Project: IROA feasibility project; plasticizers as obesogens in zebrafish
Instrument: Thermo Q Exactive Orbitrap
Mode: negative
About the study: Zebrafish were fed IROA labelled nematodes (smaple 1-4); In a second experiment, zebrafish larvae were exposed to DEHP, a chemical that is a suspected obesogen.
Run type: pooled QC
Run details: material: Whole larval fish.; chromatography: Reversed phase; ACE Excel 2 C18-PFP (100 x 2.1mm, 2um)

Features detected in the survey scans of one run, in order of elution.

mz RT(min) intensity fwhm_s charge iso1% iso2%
309.170 10.94 3.0e4 2 1 21 -
297.047 10.94 4.5e4 2 1 23 13
315.058 10.95 1.5e4 2 - - -
83.036 10.95 2.1e4 3 - - -
93.008 10.95 3.7e4 7 - - -
84.990 10.95 1.9e4 19 - - -
397.221 10.96 1.4e5 2 1 22 -
459.192 10.96 1.5e4 2 1 16 -
92.007 10.96 8.7e4 6 - - -
365.210 10.96 3.0e4 2 1 21 34
465.207 10.96 2.4e4 2 1 22 -
113.016 10.96 1.8e4 21 - - -
387.192 10.96 1.5e4 2 - - -
176.960 10.97 2.5e4 58 - - -
112.998 10.98 6.1e4 3 - - -
112.989 10.98 5.3e4 3 - - -
100.004 10.98 2.2e4 83 - - -
229.144 11.00 1.3e5 2 1 10 -
310.930 11.00 6.7e4 72 - - -
446.907 11.00 2.5e4 72 - - -
207.102 11.00 2.2e4 3 1 9 -
251.126 11.00 1.8e4 2 - - -
304.914 11.02 3.0e4 39 - - -
232.914 11.05 2.4e4 68 - - -
164.957 11.05 5.4e4 153 - - -
92.007 11.05 7.7e4 3 - - -
83.024 11.07 7.8e4 20 1 6 -
378.919 11.07 4.4e4 72 1 6 -
125.036 11.07 1.5e4 5 - - -
387.192 11.07 1.4e4 2 - - -
365.210 11.08 3.4e4 2 1 21 37
465.208 11.08 2.2e4 3 1 29 -
439.246 11.09 4.0e4 4 1 25 32
152.035 11.09 1.6e4 5 - - -
90.981 11.09 1.6e4 160 - - -
85.004 11.09 1.4e5 2 - - -
449.277 11.09 1.3e5 4 1 26 5
93.008 11.09 3.5e4 6 - - -
403.270 11.10 3.3e4 4 1 22 -
78.958 11.10 1.5e4 10 - - -
